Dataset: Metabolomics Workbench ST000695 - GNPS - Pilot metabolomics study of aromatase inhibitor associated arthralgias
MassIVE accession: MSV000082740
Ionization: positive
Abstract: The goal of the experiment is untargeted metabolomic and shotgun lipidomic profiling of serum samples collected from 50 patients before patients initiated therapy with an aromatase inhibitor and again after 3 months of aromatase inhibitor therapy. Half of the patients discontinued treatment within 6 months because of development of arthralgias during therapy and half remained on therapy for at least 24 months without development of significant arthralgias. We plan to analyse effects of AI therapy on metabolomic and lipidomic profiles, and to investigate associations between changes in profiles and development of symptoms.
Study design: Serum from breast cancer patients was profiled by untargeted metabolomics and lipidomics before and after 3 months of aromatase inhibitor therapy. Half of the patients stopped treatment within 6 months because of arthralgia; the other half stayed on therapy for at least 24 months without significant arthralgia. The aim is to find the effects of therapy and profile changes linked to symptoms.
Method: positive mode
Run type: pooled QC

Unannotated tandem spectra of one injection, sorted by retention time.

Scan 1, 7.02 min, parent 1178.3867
strong (>30%): 760.579 786.597 810.596
medium (5-30%): 184.072 784.573 787.602 808.571 811.604
weak (<5%): 759.565 761.588 809.585

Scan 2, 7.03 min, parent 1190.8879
strong (>30%): 786.596 808.577 810.594
medium (5-30%): 184.073 760.581 761.581 787.605 809.584 811.603 1190.881
weak (<5%): 774.600 784.582 788.594

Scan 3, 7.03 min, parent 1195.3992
strong (>30%): 760.580 786.595 810.598
medium (5-30%): 184.074 784.584 787.601 811.599
weak (<5%): 782.580 794.603 812.604 836.613

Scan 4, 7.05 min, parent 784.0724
strong (>30%): 184.073
medium (5-30%): 761.584 762.586
weak (<5%): 185.076 763.597

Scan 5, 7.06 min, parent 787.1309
strong (>30%): 184.073
medium (5-30%): 125.000 185.076
weak (<5%): 86.098 784.075

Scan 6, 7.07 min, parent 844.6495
strong (>30%): 786.599
medium (5-30%): 184.073 844.648

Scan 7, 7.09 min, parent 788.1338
strong (>30%): 184.073
medium (5-30%): 185.076
weak (<5%): 125.000 785.069

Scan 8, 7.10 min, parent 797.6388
strong (>30%): 184.073 786.596
medium (5-30%): 185.076 625.515 749.499 787.597 788.604 789.607
weak (<5%): 656.555 790.610

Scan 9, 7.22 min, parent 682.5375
strong (>30%): 337.272 647.498 665.515 682.535
medium (5-30%): 293.223 311.236 361.276 385.270
weak (<5%): 131.088 199.143 227.179 241.164 319.260 335.254

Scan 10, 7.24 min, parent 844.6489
strong (>30%): 786.597
medium (5-30%): 184.073 844.644

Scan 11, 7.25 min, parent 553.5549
strong (>30%): 264.268 265.272 535.526
medium (5-30%): 252.268 253.270 282.278 283.282 517.515
weak (<5%): 505.514

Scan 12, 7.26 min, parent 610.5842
strong (>30%): 575.492 610.585
medium (5-30%): 59.063 312.258 338.276 593.505
weak (<5%): 311.256 313.262 337.270 339.284 355.071 534.522 574.485

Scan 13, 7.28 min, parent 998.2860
strong (>30%): 355.069 371.101 429.088 445.119 963.248 998.282
medium (5-30%): 281.051 341.017 503.106 519.137
weak (<5%): 221.083 223.063 266.998 297.081 299.061 359.027 415.035 741.189

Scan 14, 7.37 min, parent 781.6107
strong (>30%): 781.613
medium (5-30%): 598.551 722.543
weak (<5%): 184.073 640.570

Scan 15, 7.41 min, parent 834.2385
strong (>30%): 355.070 371.101 429.087 445.118
medium (5-30%): 184.073 223.064 266.998 281.052 297.082 341.018 447.101 650.579 774.571
weak (<5%): 299.064 359.029 503.108 651.530 775.524

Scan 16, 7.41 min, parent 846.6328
strong (>30%): 788.613 846.637
medium (5-30%): 184.073

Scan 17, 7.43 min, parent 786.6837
strong (>30%): 184.073 185.076
medium (5-30%): 125.000 768.642 784.117

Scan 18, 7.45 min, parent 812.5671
strong (>30%): 184.073
medium (5-30%): 185.076 794.658 810.042
weak (<5%): 125.000

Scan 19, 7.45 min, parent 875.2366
strong (>30%): 875.242
medium (5-30%): 59.063 184.074
weak (<5%): 125.002 185.078 262.040 441.279 575.496 611.599 629.535 640.820 788.612 806.123 812.610 812.651 815.510 816.609

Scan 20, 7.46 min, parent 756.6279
strong (>30%): 576.567 615.559 738.619
medium (5-30%): 184.073 236.237 264.269 558.557 594.579 614.552
weak (<5%): 560.576 613.554

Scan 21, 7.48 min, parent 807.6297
strong (>30%): 807.628
medium (5-30%): 624.566 748.559
weak (<5%): 184.073 185.075

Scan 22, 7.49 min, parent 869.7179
strong (>30%): 811.663
medium (5-30%): 184.073 811.595 869.714

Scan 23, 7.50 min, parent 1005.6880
strong (>30%): 811.663
medium (5-30%): 184.073 811.595 1005.694

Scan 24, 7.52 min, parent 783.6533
strong (>30%): 184.073 765.639
medium (5-30%): 185.076 262.253 263.258 585.577 603.588 642.569 724.559 760.583 761.581 762.596 763.600
weak (<5%): 602.581 621.599 724.495

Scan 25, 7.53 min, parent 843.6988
strong (>30%): 785.647
medium (5-30%): 184.074 843.692

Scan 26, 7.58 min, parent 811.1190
strong (>30%): 184.073
medium (5-30%): 627.531 751.524 788.614
weak (<5%): 605.546 789.622 811.113

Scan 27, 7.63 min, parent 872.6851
strong (>30%): 814.627
medium (5-30%): 184.073

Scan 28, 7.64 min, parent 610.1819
strong (>30%): 355.071 610.183
medium (5-30%): 221.085 266.999 281.052 400.983 575.499
weak (<5%): 73.049 285.010 313.273 337.274 371.101 415.035 489.052 577.125

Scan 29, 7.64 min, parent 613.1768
strong (>30%): 613.182
medium (5-30%): 355.068 356.072 357.068 358.067
weak (<5%): 221.086 222.085 223.082 269.000 281.053 282.051 283.050 401.984 402.975 403.985 418.038 577.511 580.120

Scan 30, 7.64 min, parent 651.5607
strong (>30%): 59.064 651.564
weak (<5%): 135.075

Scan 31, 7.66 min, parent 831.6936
strong (>30%): 773.646 831.692
medium (5-30%): 184.074

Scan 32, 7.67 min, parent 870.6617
strong (>30%): 812.614
medium (5-30%): 184.072
weak (<5%): 810.584 811.554 811.587

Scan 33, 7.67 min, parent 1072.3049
strong (>30%): 355.069 371.100 429.087 445.119 503.106 1037.265 1072.299
medium (5-30%): 221.084 223.064 266.999 281.051 297.082 341.017 415.036 519.137 577.124 1021.234
weak (<5%): 299.061

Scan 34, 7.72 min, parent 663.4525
strong (>30%): 495.264 551.326 607.387 663.451
medium (5-30%): 439.202
weak (<5%): 383.139

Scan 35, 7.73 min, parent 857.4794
strong (>30%): 195.036 857.478
medium (5-30%): 799.663
weak (<5%): 116.969 184.074

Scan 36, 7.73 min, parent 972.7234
strong (>30%): 630.615 954.718 972.734
medium (5-30%): 264.269 612.603 648.629 912.565
weak (<5%): 792.675

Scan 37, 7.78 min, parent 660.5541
strong (>30%): 339.289 625.514 643.525 660.553
medium (5-30%): 203.178 269.227 287.235 361.270
weak (<5%): 313.272 337.271

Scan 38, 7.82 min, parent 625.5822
strong (>30%): 59.063 590.513
medium (5-30%): 195.033 237.083 326.286 327.290 328.288 337.269 338.280 339.292 340.293 562.559 608.544
weak (<5%): 264.268 325.277 326.264 328.308 431.104

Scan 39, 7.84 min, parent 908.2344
strong (>30%): 908.235
medium (5-30%): 281.051 341.017 355.069 371.100 429.086 445.119
weak (<5%): 223.063 266.998 297.082 299.061 359.026 503.107 519.134 521.117

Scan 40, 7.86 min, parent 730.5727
strong (>30%): 339.289 730.570
medium (5-30%): 392.292 589.553
weak (<5%): 184.071 294.316 307.299 367.328 462.294 712.560

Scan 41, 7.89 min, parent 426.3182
strong (>30%): 426.319
medium (5-30%): 101.059 264.268 417.313
weak (<5%): 162.943 162.952 180.966 240.035 404.324 409.270

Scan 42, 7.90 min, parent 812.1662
strong (>30%): 184.073 787.662 788.666 809.649 810.651 812.157
medium (5-30%): 264.267 626.586 631.620 652.597 750.577 751.577 752.583 752.602 776.597 777.581 777.605 793.672

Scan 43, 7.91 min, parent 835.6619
strong (>30%): 835.660
medium (5-30%): 652.596 776.588

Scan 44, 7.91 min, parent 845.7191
strong (>30%): 787.662
medium (5-30%): 184.073 845.716

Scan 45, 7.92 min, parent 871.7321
strong (>30%): 813.681
medium (5-30%): 184.074 871.736

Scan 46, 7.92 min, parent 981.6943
strong (>30%): 787.665
medium (5-30%): 184.074 981.692

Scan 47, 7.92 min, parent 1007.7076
strong (>30%): 813.681
medium (5-30%): 184.073 1007.705

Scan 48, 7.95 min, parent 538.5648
strong (>30%): 59.063 538.565
medium (5-30%): 521.500 521.522
weak (<5%): 195.036 207.031 223.081 240.236 258.250 281.054 282.286 503.496 505.126 520.513 521.138 521.541

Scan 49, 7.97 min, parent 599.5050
strong (>30%): 599.509
medium (5-30%): 59.063 564.505
weak (<5%): 195.041 255.254 299.261 313.275 314.277 325.270 326.285 327.278 448.899 564.473 564.544 564.569 582.485 582.518 597.588

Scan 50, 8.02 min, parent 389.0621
strong (>30%): 195.036
medium (5-30%): 116.968 371.055 389.063
weak (<5%): 134.979

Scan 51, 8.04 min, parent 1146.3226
strong (>30%): 355.069 371.100 429.088 445.119 1111.285 1146.319
medium (5-30%): 281.052 341.018 503.107 519.138 577.124 1095.253
weak (<5%): 221.085 266.999 297.082 299.062 415.036 651.141

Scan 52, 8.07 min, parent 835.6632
strong (>30%): 835.662
medium (5-30%): 652.597 776.589

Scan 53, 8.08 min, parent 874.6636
strong (>30%): 874.663
medium (5-30%): 184.073 816.649
weak (<5%): 815.577 815.699

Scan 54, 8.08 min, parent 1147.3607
strong (>30%): 355.069 356.070 371.100 372.101 429.087 430.089 445.119 446.120 1112.284
medium (5-30%): 281.051 282.051 341.017 342.018 503.106 504.106 519.138 520.137 1096.251

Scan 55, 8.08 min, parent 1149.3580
strong (>30%): 355.069 356.070 371.101 372.101 373.099 429.088 430.089 1114.285
medium (5-30%): 281.051 341.018 357.067 431.086 432.087 445.119 446.120 447.117 448.115 504.107

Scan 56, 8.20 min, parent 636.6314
strong (>30%): 601.511 636.634
medium (5-30%): 59.063 310.315 339.287 618.583 618.615 619.553
weak (<5%): 250.252 264.275 337.266 337.283 442.307 554.489 600.602 601.546 619.505 634.605

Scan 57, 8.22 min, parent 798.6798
strong (>30%): 618.615 780.668
medium (5-30%): 264.269 600.605 636.626
weak (<5%): 184.073 250.252

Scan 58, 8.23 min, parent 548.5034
strong (>30%): 149.060 167.070 419.351 475.412 548.500
medium (5-30%): 107.050 163.112 205.122 219.174 531.475

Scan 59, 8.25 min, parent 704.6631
strong (>30%): 704.661
medium (5-30%): 59.063 184.074
weak (<5%): 185.076 262.250 317.212 335.212 369.343 370.349 370.365 628.605 669.540 687.571 702.300 702.403

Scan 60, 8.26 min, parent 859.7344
strong (>30%): 801.677
medium (5-30%): 184.073 859.732
